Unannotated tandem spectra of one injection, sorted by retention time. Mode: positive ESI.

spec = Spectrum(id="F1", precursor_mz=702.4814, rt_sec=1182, mz=[98.982,124.995,128.055,266.308,339.281,364.262,365.249,423.337,562.510,626.492,683.519,685.449,700.458,702.477], rel_int=[7.1,7.8,6.6,5.5,20.9,10.0,6.4,5.7,6.2,6.4,7.2,6.1,23.5,100.0])

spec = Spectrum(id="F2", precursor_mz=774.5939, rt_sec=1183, mz=[98.985,105.112,107.074,111.102,321.985,327.003,340.222,409.208,469.097,489.564,637.769,723.523,740.482,757.554], rel_int=[55.7,100.0,72.1,60.7,57.4,54.1,60.7,52.5,67.2,75.4,100.0,60.7,60.7,54.1])

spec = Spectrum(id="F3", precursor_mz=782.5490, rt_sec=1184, mz=[98.979,104.100,109.096,124.995,184.074,185.085,361.234,362.275,476.109,657.949,750.901,764.524,779.754,780.826], rel_int=[11.2,19.2,4.3,100.0,60.4,5.3,4.7,4.1,5.3,4.0,4.1,3.7,3.9,3.9])

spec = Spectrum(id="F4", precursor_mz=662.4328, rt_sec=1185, mz=[115.091,152.143,184.084,309.270,460.270,461.284,491.036,504.923,521.451,551.353,623.153,659.623,660.403,662.425], rel_int=[10.3,8.3,8.8,7.2,7.7,6.1,6.1,7.2,7.9,6.1,7.2,11.2,19.1,100.0])

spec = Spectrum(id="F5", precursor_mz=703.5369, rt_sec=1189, mz=[124.997,184.068,266.015,278.291,339.290,404.138,474.270,475.149,503.293,605.403,606.514,700.491,701.517,703.535], rel_int=[27.0,13.5,12.6,10.8,16.7,9.7,10.1,11.0,11.9,10.8,12.2,19.2,31.8,100.0])

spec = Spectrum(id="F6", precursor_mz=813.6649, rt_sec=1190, mz=[104.097,124.996,184.064,313.270,343.187,502.336,506.350,559.269,642.539,651.511,667.218,796.655,809.590,813.665], rel_int=[5.3,23.5,9.2,5.4,5.2,6.9,18.4,5.4,6.5,5.1,5.3,5.8,7.5,100.0])

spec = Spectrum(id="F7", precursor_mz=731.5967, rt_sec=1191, mz=[184.105,339.289,340.814,393.290,419.078,419.320,547.344,589.509,590.518,591.448,592.694,717.454,729.587,731.599], rel_int=[8.7,6.7,6.5,7.2,10.5,7.1,7.1,30.8,18.5,6.9,6.7,8.7,7.2,100.0])

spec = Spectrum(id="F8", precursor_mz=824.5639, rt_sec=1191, mz=[123.106,268.015,282.074,335.143,385.126,390.362,503.320,506.361,625.521,645.179,671.353,751.508,769.604,818.537], rel_int=[66.1,52.5,56.0,57.6,57.6,86.5,100.0,52.5,59.3,61.0,54.3,57.6,79.7,72.9])

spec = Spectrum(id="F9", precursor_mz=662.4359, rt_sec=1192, mz=[98.977,104.107,124.995,308.302,310.314,311.238,336.956,341.305,343.177,628.415,633.022,655.544,660.413,662.427], rel_int=[7.7,8.0,23.7,5.8,5.0,7.1,4.7,7.2,6.0,5.0,5.8,5.5,22.0,100.0])

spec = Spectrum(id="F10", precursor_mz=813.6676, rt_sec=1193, mz=[104.105,105.067,126.015,184.067,502.343,522.321,597.676,741.564,758.588,771.707,786.590,795.664,797.662,813.671], rel_int=[13.8,7.8,7.1,8.9,11.3,6.2,7.4,6.2,7.6,8.1,9.8,8.9,7.4,100.0])

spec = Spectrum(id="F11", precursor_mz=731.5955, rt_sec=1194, mz=[104.104,124.994,184.074,306.292,410.804,589.510,590.506,606.413,623.330,676.401,715.597,728.454,729.530,731.600], rel_int=[8.9,22.7,8.9,8.7,6.2,28.8,14.1,6.6,6.8,7.8,10.1,8.3,10.4,100.0])

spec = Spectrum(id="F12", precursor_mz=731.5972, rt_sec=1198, mz=[99.001,125.998,184.074,286.112,339.278,340.088,447.357,451.312,508.762,587.526,589.514,590.526,592.545,731.594], rel_int=[8.8,10.2,9.8,9.8,14.1,9.2,9.2,10.2,8.2,9.6,48.7,20.3,9.4,100.0])

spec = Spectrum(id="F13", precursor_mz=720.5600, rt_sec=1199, mz=[104.109,124.996,184.074,524.352,622.550,717.576,718.502,720.552], rel_int=[2.2,9.4,13.1,3.2,2.2,12.8,64.7,100.0])

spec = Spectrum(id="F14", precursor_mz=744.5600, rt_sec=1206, mz=[91.050,95.083,98.980,125.011,184.078,310.299,603.539,604.512,649.441,683.508,684.439,698.782,742.503,744.560], rel_int=[1.2,1.2,3.6,3.3,6.0,1.7,6.7,2.3,1.1,1.6,1.1,1.2,12.7,100.0])

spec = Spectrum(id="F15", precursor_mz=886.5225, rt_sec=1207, mz=[104.105,281.988,283.689,283.998,285.988,444.166,463.075,518.368,544.158,630.556,792.494,831.555,869.563,870.591], rel_int=[47.9,33.3,28.2,100.0,35.0,35.9,30.8,27.3,27.3,40.2,29.9,28.2,46.1,41.9])

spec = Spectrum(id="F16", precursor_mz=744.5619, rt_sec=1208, mz=[91.051,98.981,124.994,166.024,184.070,306.280,307.301,464.317,602.512,603.519,683.454,741.474,742.507,744.555], rel_int=[1.3,1.4,9.0,1.4,5.5,1.5,1.4,1.6,1.8,8.9,1.3,4.5,15.9,100.0])

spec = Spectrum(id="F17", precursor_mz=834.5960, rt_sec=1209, mz=[146.971,284.002,285.010,373.963,419.319,523.389,527.317,586.344,651.518,652.578,679.625,818.768,820.426,834.603], rel_int=[11.3,13.1,13.1,10.1,11.9,11.0,11.6,10.1,23.2,16.5,11.0,15.9,15.9,100.0])

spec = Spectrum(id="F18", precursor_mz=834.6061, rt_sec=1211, mz=[104.101,124.995,184.059,283.994,470.257,564.273,565.299,575.477,620.378,775.563,776.546,819.537,820.458,834.607], rel_int=[17.5,24.5,21.2,28.8,17.5,17.5,20.8,26.0,21.2,20.8,19.3,20.8,17.5,100.0])

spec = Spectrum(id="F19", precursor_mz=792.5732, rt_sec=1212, mz=[105.106,124.998,184.069,284.992,495.405,535.259,570.507,651.528,652.559,652.811,653.504,778.398,780.540,792.582], rel_int=[14.1,16.8,14.9,15.3,11.0,10.6,8.4,7.7,25.9,11.7,8.4,8.4,13.0,100.0])

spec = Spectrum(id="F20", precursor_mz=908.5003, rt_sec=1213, mz=[109.099,276.997,283.999,314.294,325.027,405.289,502.245,610.267,630.232,657.345,730.745,736.593,875.607,893.583], rel_int=[60.0,41.1,100.0,54.4,41.1,41.1,38.9,41.1,40.0,60.0,43.3,41.1,37.8,91.1])

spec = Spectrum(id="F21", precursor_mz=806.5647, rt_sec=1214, mz=[86.088,98.980,104.104,124.997,126.001,133.093,146.977,184.073,185.079,625.506,749.491,750.519,786.600,806.562], rel_int=[1.9,3.5,6.1,36.3,1.5,1.2,5.4,28.3,2.5,3.7,5.8,1.5,2.1,100.0])

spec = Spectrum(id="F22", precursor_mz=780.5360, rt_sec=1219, mz=[124.993,146.977,184.066,263.276,502.313,576.921,721.471,722.462,723.446,755.575,756.531,758.578,772.057,780.535], rel_int=[8.9,2.8,8.4,2.8,4.0,2.0,10.7,6.2,2.7,2.0,2.4,1.9,2.3,100.0])

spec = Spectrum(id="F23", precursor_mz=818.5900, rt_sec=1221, mz=[95.083,124.993,146.978,184.071,416.047,478.351,562.245,639.612,647.479,785.107,801.499,805.536,808.590,809.570], rel_int=[30.7,100.0,28.0,23.3,37.3,53.4,28.0,25.4,24.7,32.7,23.3,28.7,48.0,53.4])

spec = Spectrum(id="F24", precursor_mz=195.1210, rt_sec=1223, mz=[80.358,86.953,90.413,138.068,153.047], rel_int=[20.7,6.1,100.0,7.9,23.8])

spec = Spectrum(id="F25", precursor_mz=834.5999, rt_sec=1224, mz=[95.083,105.076,184.081,284.991,313.110,465.349,551.317,581.832,651.537,653.549,672.795,776.586,828.573,834.592], rel_int=[16.0,16.8,29.1,16.0,17.5,15.7,15.7,20.2,17.9,20.5,14.6,17.9,15.3,100.0])

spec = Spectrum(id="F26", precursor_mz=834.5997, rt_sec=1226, mz=[109.097,284.040,305.963,494.180,539.482,550.228,559.404,564.283,620.980,652.570,777.550,818.584,820.445,834.594], rel_int=[21.3,27.1,17.2,18.6,20.4,17.2,17.2,18.6,19.0,26.7,19.5,29.0,18.6,100.0])

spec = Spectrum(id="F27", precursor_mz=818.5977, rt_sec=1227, mz=[104.104,184.067,219.261,262.251,283.984,311.056,449.014,487.210,502.316,515.255,806.547,808.583,810.569,818.603], rel_int=[26.0,100.0,27.3,23.6,26.0,22.4,24.2,21.8,41.8,27.9,31.5,38.8,27.3,62.4])

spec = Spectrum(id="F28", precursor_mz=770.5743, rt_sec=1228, mz=[104.105,109.112,124.995,184.069,627.535,629.541,629.739,630.550,631.550,709.462,734.553,756.503,767.518,768.549], rel_int=[6.5,4.2,3.8,9.3,6.6,100.0,5.8,62.9,14.8,4.4,6.4,5.9,3.7,8.2])

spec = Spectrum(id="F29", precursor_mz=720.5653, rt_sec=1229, mz=[98.975,104.104,124.997,184.071,380.176,717.508,718.499], rel_int=[3.6,3.5,15.8,14.4,3.1,6.3,100.0])

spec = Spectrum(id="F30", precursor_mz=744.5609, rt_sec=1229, mz=[98.983,104.103,124.990,450.731,547.312,602.558,603.545,604.540,605.568,647.283,696.680,741.456,742.507,744.559], rel_int=[2.7,5.6,6.0,3.2,3.4,4.5,10.8,3.2,2.8,2.4,2.2,6.3,12.8,100.0])

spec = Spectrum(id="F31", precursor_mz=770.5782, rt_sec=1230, mz=[111.110,119.085,184.064,341.303,482.323,628.520,629.542,629.758,630.542,630.745,631.550,632.541,734.568,768.561], rel_int=[5.4,5.4,4.6,4.7,6.1,5.6,100.0,5.1,67.0,6.1,16.5,5.0,6.0,21.4])

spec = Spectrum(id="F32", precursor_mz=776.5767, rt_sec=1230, mz=[105.088,109.094,287.188,292.287,387.296,388.275,423.718,457.939,637.561,639.081,721.494,726.276,770.380,776.568], rel_int=[4.3,4.0,4.0,4.2,11.6,5.9,4.8,4.1,6.4,4.3,4.7,6.8,4.4,100.0])

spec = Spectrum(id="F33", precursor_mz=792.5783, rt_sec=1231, mz=[98.983,386.259,491.347,503.332,578.522,651.509,652.518,653.518,720.337,734.592,735.577,753.230,780.559,792.574], rel_int=[8.6,8.6,9.7,9.7,10.8,13.8,13.2,19.0,12.5,18.6,15.3,8.9,10.4,100.0])

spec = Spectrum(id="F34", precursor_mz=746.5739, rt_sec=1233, mz=[98.986,104.098,124.997,184.069,184.140,535.387,603.522,603.758,604.545,605.548,606.534,679.475,744.561,746.568], rel_int=[2.4,2.7,9.5,6.5,2.1,2.2,12.4,2.1,3.6,2.8,2.3,3.8,61.4,100.0])

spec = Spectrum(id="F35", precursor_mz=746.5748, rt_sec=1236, mz=[95.077,104.102,109.096,124.997,133.064,184.072,506.374,603.525,604.546,605.532,606.548,743.595,744.571,746.569], rel_int=[2.0,5.3,1.5,11.5,1.5,12.9,1.7,4.7,2.5,1.9,2.3,2.1,25.2,100.0])

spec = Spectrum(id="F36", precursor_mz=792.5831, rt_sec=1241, mz=[124.993,184.074,342.298,563.273,587.549,652.538,653.518,696.393,734.578,735.539,781.519,784.578,785.567,792.577], rel_int=[6.2,8.5,4.8,5.9,5.7,9.5,6.8,5.2,19.0,14.8,5.6,22.7,6.9,100.0])

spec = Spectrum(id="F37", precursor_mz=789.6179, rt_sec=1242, mz=[98.980,124.986,184.069,186.089,313.276,478.313,545.352,552.318,651.524,652.515,734.566,758.325,772.513,789.609], rel_int=[16.5,10.8,11.7,8.7,8.1,8.1,8.0,13.3,20.1,8.9,33.2,7.2,9.1,100.0])

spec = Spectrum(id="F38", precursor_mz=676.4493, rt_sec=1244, mz=[98.982,104.112,124.993,336.177,424.063,535.414,545.282,600.465,616.304,631.393,643.338,673.199,674.422,676.451], rel_int=[3.3,2.9,14.2,3.3,1.8,1.5,2.2,1.8,2.9,1.5,1.5,1.8,3.2,100.0])

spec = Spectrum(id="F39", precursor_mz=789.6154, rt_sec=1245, mz=[86.088,125.000,184.104,401.801,528.363,602.534,605.544,608.808,632.290,652.527,734.569,756.546,766.506,770.860], rel_int=[35.8,30.8,49.2,35.0,30.0,31.7,36.7,33.3,40.8,49.2,100.0,35.8,40.0,40.0])

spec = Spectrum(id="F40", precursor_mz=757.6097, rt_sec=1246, mz=[104.103,124.996,146.981,184.070,441.249,522.381,551.493,697.479,698.442,739.577,740.591,754.460,755.469,757.608], rel_int=[11.5,9.5,4.1,18.5,2.0,1.6,1.9,9.3,3.3,4.1,1.9,2.2,1.7,100.0])

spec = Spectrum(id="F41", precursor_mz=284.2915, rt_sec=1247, mz=[77.088,91.049,96.086,102.085,105.060,117.102,118.063,143.065,145.086,256.996,257.083,282.703,284.293], rel_int=[0.9,1.1,0.7,0.7,2.0,0.7,1.1,1.1,0.9,0.6,0.9,0.5,100.0])

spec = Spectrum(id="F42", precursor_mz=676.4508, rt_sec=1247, mz=[86.084,98.980,104.108,125.005,184.080,185.063,333.045,381.903,472.434,489.208,592.355,674.444,674.685,676.446], rel_int=[1.6,4.7,1.8,3.1,5.1,1.2,1.6,1.4,1.1,1.2,1.6,2.9,1.5,100.0])

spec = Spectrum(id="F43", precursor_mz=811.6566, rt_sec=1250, mz=[98.977,104.104,124.997,126.001,184.070,186.079,478.295,506.354,528.350,529.332,627.536,796.667,806.541,811.646], rel_int=[14.0,6.0,29.4,5.4,39.5,5.6,5.2,9.8,14.6,5.4,9.2,5.5,6.8,100.0])

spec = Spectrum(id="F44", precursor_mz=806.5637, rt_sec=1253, mz=[95.079,104.100,109.096,124.995,146.981,184.072,623.503,624.520,625.523,626.539,747.488,748.489,749.533,806.557], rel_int=[2.5,5.2,2.8,8.5,6.9,8.0,2.8,1.8,1.7,1.7,4.6,6.4,2.1,100.0])

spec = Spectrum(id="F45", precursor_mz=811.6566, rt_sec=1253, mz=[104.104,124.996,126.997,184.076,270.056,478.307,502.311,528.338,529.341,602.567,623.525,627.534,688.368,811.651], rel_int=[20.3,34.7,5.3,49.1,6.3,15.2,10.0,14.6,8.8,4.8,5.6,10.6,4.8,100.0])

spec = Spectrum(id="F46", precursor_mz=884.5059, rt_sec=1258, mz=[184.078,269.051,283.999,285.991,289.134,309.982,316.050,329.167,347.182,503.305,573.248,578.261,772.402,869.531], rel_int=[68.1,91.5,76.6,78.7,100.0,70.2,85.1,91.5,80.9,70.2,80.9,95.8,74.5,87.3])

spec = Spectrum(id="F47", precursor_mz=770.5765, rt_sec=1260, mz=[107.082,333.300,563.489,627.532,629.544,630.548,631.545,734.568,768.564,768.747,770.584], rel_int=[6.4,3.0,3.7,4.6,100.0,44.7,7.6,4.7,12.4,3.5,54.8])

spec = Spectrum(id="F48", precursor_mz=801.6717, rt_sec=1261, mz=[98.975,124.996,184.078,346.127,397.257,441.226,464.088,502.311,506.353,521.184,745.468,747.473,786.578,801.678], rel_int=[15.0,22.3,24.1,17.9,14.6,14.6,15.3,26.3,15.3,16.1,21.5,38.7,18.2,100.0])

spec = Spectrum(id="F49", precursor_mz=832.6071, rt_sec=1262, mz=[104.106,105.105,133.079,184.076,283.993,504.326,650.783,720.578,774.467,806.562,807.527,815.570,816.582,817.589], rel_int=[34.5,38.2,52.7,41.8,39.1,50.0,40.9,45.5,43.6,36.4,45.5,100.0,63.7,69.1])

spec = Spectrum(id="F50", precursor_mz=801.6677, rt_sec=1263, mz=[95.082,125.001,184.073,294.964,478.310,528.328,541.251,601.502,744.557,758.582,784.583,788.490,797.593,801.665], rel_int=[25.9,15.3,18.2,15.3,14.0,14.8,23.3,26.7,16.1,17.8,20.8,14.0,15.3,100.0])

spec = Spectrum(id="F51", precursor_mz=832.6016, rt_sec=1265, mz=[125.002,288.981,309.182,471.283,506.376,578.170,581.600,637.413,649.522,650.573,676.474,678.463,814.573,816.611], rel_int=[46.9,42.7,44.8,38.5,43.8,39.6,44.8,45.8,57.3,47.9,39.6,42.7,39.6,100.0])

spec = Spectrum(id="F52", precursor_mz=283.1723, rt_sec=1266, mz=[219.175,241.035,256.876,281.350], rel_int=[33.3,100.0,15.4,12.8])

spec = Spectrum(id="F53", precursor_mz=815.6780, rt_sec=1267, mz=[124.991,184.075,271.056,311.276,479.345,502.372,504.345,603.548,667.512,718.612,760.585,761.588,782.549,815.679], rel_int=[17.2,34.0,20.6,19.1,17.2,16.3,18.7,16.7,16.7,16.3,100.0,52.1,18.2,75.6])

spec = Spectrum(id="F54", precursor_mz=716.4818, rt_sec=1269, mz=[86.086,93.068,98.978,124.996,129.073,184.068,337.078,601.521,633.452,676.424,699.793,700.439,712.513,716.481], rel_int=[2.3,1.4,4.3,2.2,1.1,4.3,1.1,1.1,1.2,1.0,1.0,1.1,1.2,100.0])

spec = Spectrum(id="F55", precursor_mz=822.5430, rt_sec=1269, mz=[104.128,121.100,124.991,479.349,566.293,586.392,603.506,754.751,764.466,764.756,765.489,781.549,783.544,822.538], rel_int=[30.8,67.8,29.4,37.7,23.3,21.2,21.9,26.0,24.0,21.2,26.0,25.3,22.6,100.0])

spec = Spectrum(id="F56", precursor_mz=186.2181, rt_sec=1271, mz=[116.969,130.162,131.131], rel_int=[100.0,35.1,9.9])

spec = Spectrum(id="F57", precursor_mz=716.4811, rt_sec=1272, mz=[98.052,104.106,105.112,124.995,289.851,399.702,529.286,548.375,617.759,700.426,712.291,714.435,714.583,716.480], rel_int=[1.8,2.2,1.4,2.5,1.2,1.5,1.3,1.3,1.3,2.7,1.5,2.0,1.6,100.0])

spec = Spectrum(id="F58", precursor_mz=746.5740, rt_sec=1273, mz=[98.983,104.106,125.001,184.069,185.072,603.516,605.534,606.545,607.543,727.548,728.554,743.517,744.573,746.570], rel_int=[1.0,3.9,4.3,5.1,1.0,1.3,3.4,1.5,1.6,2.6,1.0,2.8,9.4,100.0])

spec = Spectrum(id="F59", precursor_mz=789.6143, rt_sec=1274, mz=[120.957,126.994,184.070,265.270,270.968,478.325,501.808,504.303,645.123,746.591,772.546,782.550,784.100,789.613], rel_int=[8.1,8.5,9.4,7.8,6.7,14.2,10.2,7.6,8.3,12.4,14.8,7.9,9.1,100.0])

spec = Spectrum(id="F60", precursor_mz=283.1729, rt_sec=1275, mz=[118.060,154.036,165.065,204.817,257.075], rel_int=[100.0,76.3,57.6,13.6,16.9])

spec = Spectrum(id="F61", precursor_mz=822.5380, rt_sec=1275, mz=[95.079,124.998,364.067,463.440,469.210,526.326,550.308,598.033,746.495,764.467,765.504,776.571,805.351,822.547], rel_int=[21.7,18.3,17.4,15.7,17.0,17.0,22.6,17.4,16.2,55.3,34.5,16.6,15.7,100.0])

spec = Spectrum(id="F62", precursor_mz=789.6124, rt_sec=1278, mz=[124.994,184.825,325.200,341.651,427.058,478.317,526.389,537.471,627.398,651.518,735.555,755.454,782.535,789.604], rel_int=[11.7,9.0,7.9,11.9,10.4,10.8,7.9,10.1,10.6,7.7,8.1,7.0,12.3,100.0])

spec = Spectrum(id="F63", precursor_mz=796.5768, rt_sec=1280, mz=[125.001,125.995,440.197,468.232,478.313,491.417,522.148,528.356,601.019,739.465,760.602,774.480,782.526,796.573], rel_int=[14.7,3.5,4.1,3.8,4.2,4.6,4.0,4.0,3.5,16.0,4.5,3.8,5.2,100.0])

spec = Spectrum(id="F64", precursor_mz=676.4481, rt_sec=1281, mz=[86.086,98.978,104.099,124.994,184.092,529.365,632.400,661.416,662.422,667.708,672.481,674.406,674.570,676.448], rel_int=[1.8,1.9,3.6,10.6,5.1,1.5,1.5,9.2,4.6,1.5,1.5,2.9,1.4,100.0])

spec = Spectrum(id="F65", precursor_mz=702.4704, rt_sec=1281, mz=[124.993,184.061,357.318,392.306,503.290,517.410,545.830,561.511,562.536,684.514,685.647,686.539,700.554,702.466], rel_int=[19.8,4.7,5.3,4.9,9.8,4.6,4.7,5.9,4.6,6.9,7.8,4.8,26.0,100.0])

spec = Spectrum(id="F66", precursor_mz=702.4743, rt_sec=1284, mz=[104.108,124.992,133.074,310.316,397.209,451.327,453.272,533.458,561.509,562.430,623.340,662.164,683.530,700.482], rel_int=[83.1,94.4,41.6,45.0,59.5,40.5,46.1,56.2,100.0,50.6,55.0,51.7,86.5,82.0])

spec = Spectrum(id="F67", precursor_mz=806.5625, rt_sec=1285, mz=[98.979,124.994,146.979,184.075,524.368,624.505,625.504,748.499,749.461,773.490,782.561,784.582,785.578,806.555], rel_int=[6.5,28.9,11.7,48.0,5.2,5.8,6.7,10.5,4.7,8.3,5.9,6.0,10.0,100.0])

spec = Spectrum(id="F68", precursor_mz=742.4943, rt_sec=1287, mz=[104.110,124.993,184.068,185.117,362.265,547.326,603.535,604.534,605.549,622.301,661.428,739.084,740.466,742.497], rel_int=[4.6,17.9,14.8,4.7,3.5,3.2,7.3,6.8,9.3,3.3,3.3,3.7,11.0,100.0])

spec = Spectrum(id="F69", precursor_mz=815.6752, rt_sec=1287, mz=[297.118,324.992,423.366,482.338,494.159,537.405,550.315,626.589,656.181,760.577,761.586,784.570,797.576,815.675], rel_int=[6.5,6.1,4.5,7.9,4.7,5.1,4.9,5.1,7.0,100.0,44.6,6.1,6.9,47.7])

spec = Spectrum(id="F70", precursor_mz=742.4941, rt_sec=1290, mz=[104.098,124.994,184.076,310.302,356.955,366.121,429.870,507.539,594.608,603.518,604.534,605.535,740.539,742.488], rel_int=[6.9,13.9,5.0,2.7,2.8,2.6,3.2,3.2,3.8,7.5,6.1,14.2,6.7,100.0])

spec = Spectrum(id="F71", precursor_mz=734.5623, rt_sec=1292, mz=[98.979,104.099,124.996,340.279,591.519,592.555,678.456,716.518,718.512,731.606,732.037,732.564,732.779,734.561], rel_int=[3.0,4.4,4.4,3.0,5.0,2.8,3.6,3.4,4.2,7.4,2.8,9.5,3.0,100.0])

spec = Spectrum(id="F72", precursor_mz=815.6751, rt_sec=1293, mz=[104.099,123.112,124.996,325.250,390.279,419.225,503.191,665.451,759.563,760.579,761.585,798.549,800.609,815.665], rel_int=[9.1,6.4,11.7,10.4,9.3,6.6,8.9,7.6,15.3,100.0,38.3,10.0,8.0,31.2])

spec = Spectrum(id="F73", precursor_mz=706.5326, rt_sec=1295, mz=[86.087,98.980,104.101,124.994,184.079,274.277,374.139,563.478,633.221,650.426,702.493,703.473,704.465,706.532], rel_int=[2.3,3.9,2.0,4.1,2.2,2.7,2.0,1.7,2.0,3.3,1.9,4.3,11.2,100.0])

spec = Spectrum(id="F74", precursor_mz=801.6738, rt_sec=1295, mz=[98.980,124.994,186.085,303.981,313.237,419.226,497.221,499.200,577.505,578.512,747.477,760.579,783.637,801.679], rel_int=[11.8,34.4,11.1,16.8,14.8,17.8,9.1,9.8,9.1,9.4,12.1,12.5,10.4,100.0])

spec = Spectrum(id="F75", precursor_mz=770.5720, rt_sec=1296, mz=[107.084,124.993,268.009,395.147,465.473,478.317,627.496,629.546,630.544,631.552,760.577,761.577,768.547,770.572], rel_int=[5.3,17.9,5.1,5.4,6.3,5.5,5.2,100.0,51.1,16.9,7.6,6.3,19.4,82.5])

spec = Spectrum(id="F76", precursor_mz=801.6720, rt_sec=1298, mz=[93.061,107.088,111.107,124.999,131.082,184.061,498.244,735.388,746.596,760.557,760.729,783.551,785.545,799.540], rel_int=[49.4,51.9,48.1,66.2,58.4,62.3,46.8,51.9,67.6,100.0,67.6,54.6,51.9,55.8])

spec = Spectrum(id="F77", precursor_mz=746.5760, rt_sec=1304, mz=[98.978,104.100,124.998,184.070,185.076,308.293,386.972,547.323,603.519,605.535,606.546,743.503,744.541,746.573], rel_int=[1.1,1.5,5.3,3.7,0.9,0.9,0.8,1.3,1.1,12.3,7.1,4.0,4.7,100.0])

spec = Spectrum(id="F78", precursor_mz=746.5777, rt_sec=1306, mz=[86.088,98.978,104.103,124.999,184.076,397.230,603.520,605.544,606.551,743.528,743.762,744.010,744.527,746.573], rel_int=[0.8,2.0,1.7,4.2,6.0,0.7,0.9,11.4,6.2,1.7,0.8,0.9,3.8,100.0])

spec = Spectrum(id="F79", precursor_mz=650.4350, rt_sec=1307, mz=[86.088,98.979,117.095,124.995,184.068,327.062,394.168,533.305,557.839,600.115,644.410,648.445,648.581,650.435], rel_int=[2.6,9.5,2.3,9.4,2.8,3.1,2.7,2.3,2.9,3.7,2.8,5.1,2.9,100.0])

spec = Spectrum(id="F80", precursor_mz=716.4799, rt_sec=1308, mz=[124.997,184.065,255.209,283.253,306.254,411.328,419.348,479.351,633.403,642.436,645.579,701.464,714.477,716.476], rel_int=[4.2,5.2,1.7,4.4,1.7,2.5,1.9,1.7,2.0,2.0,1.9,3.7,2.1,100.0])

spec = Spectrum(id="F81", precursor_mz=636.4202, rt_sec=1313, mz=[98.981,104.100,124.989,184.071,308.302,461.466,482.335,493.288,539.631,591.350,617.394,621.300,633.607,636.419], rel_int=[2.4,4.9,6.8,1.7,3.9,1.7,1.8,1.6,2.2,2.8,2.0,1.7,2.5,100.0])

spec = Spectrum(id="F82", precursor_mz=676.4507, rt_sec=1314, mz=[107.040,124.991,184.064,330.295,422.245,519.877,529.284,574.527,661.422,662.440,663.450,673.437,674.414,676.447], rel_int=[3.3,9.5,5.3,4.3,7.9,2.9,3.2,2.9,13.7,5.0,2.8,2.5,11.1,100.0])

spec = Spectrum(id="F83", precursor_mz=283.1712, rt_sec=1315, mz=[51.391,103.035,133.051,158.233,206.398], rel_int=[64.2,88.7,100.0,50.9,24.5])

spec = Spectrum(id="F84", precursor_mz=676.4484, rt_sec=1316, mz=[93.070,104.102,124.993,205.122,490.115,526.366,552.365,661.426,662.444,663.420,672.676,673.505,674.474,676.448], rel_int=[3.1,9.2,4.9,2.5,2.8,3.0,2.5,16.5,3.4,3.2,2.4,5.2,3.6,100.0])

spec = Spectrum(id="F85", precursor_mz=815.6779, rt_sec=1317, mz=[104.107,184.070,261.705,455.251,464.243,509.302,625.332,755.748,758.556,760.574,760.805,761.587,787.334,811.560], rel_int=[7.0,7.6,10.1,6.4,7.4,6.6,6.8,6.8,6.4,100.0,8.7,44.9,10.1,8.0])

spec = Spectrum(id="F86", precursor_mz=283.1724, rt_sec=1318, mz=[105.045,116.045,125.008,133.079,142.055,257.075,266.290,281.217], rel_int=[66.7,71.1,93.3,100.0,86.7,95.6,44.4,100.0])

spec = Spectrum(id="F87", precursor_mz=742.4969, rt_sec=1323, mz=[93.064,104.109,124.994,184.067,376.940,465.385,603.523,604.549,605.541,723.473,725.571,739.452,740.503,742.497], rel_int=[3.1,8.6,12.6,7.5,3.8,2.6,7.6,4.0,22.4,2.6,4.2,4.6,5.8,100.0])

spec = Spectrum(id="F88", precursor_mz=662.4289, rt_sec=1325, mz=[86.092,104.102,124.999,308.275,312.314,356.380,378.282,591.434,597.051,601.258,647.430,660.411,660.581,662.431], rel_int=[4.6,3.9,5.6,4.3,2.7,2.7,2.7,3.5,2.5,2.8,2.9,3.9,2.3,100.0])

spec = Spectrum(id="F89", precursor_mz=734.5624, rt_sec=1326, mz=[98.987,104.100,124.992,184.068,268.254,547.532,591.524,592.520,681.522,715.508,716.693,731.600,732.554,734.562], rel_int=[3.8,3.7,14.0,7.7,4.4,4.7,10.9,14.0,4.2,4.8,4.4,5.8,41.6,100.0])

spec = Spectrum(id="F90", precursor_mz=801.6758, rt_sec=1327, mz=[87.097,97.092,98.982,104.100,121.097,124.999,313.277,505.399,599.423,663.584,743.472,746.552,760.560,801.672], rel_int=[5.8,6.1,13.4,6.9,5.8,13.4,6.1,6.0,7.9,7.5,6.7,12.1,11.0,100.0])

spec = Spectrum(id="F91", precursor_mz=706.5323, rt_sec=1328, mz=[98.978,104.097,124.997,185.073,355.285,560.359,571.303,650.437,673.441,688.461,702.475,703.478,704.483,706.528], rel_int=[6.8,3.3,4.9,2.2,2.5,2.9,2.3,5.9,2.3,2.3,2.7,19.5,14.3,100.0])

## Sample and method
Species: Homo sapiens
MS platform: micrOTOF-Q II
Preparation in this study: Venous blood extracted with acetonitrile-methanol (1:1); reverse phase C18 LC, electrospray positive mode on a micrOTOF-Q II.
Run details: clinical group: COVID-19 (SARS-CoV-2), hospitalized; material: blood; extract: acetonitrile-methanol (1:1); method: reverse phase C18, ESI positive, micrOTOF-Q II
Study: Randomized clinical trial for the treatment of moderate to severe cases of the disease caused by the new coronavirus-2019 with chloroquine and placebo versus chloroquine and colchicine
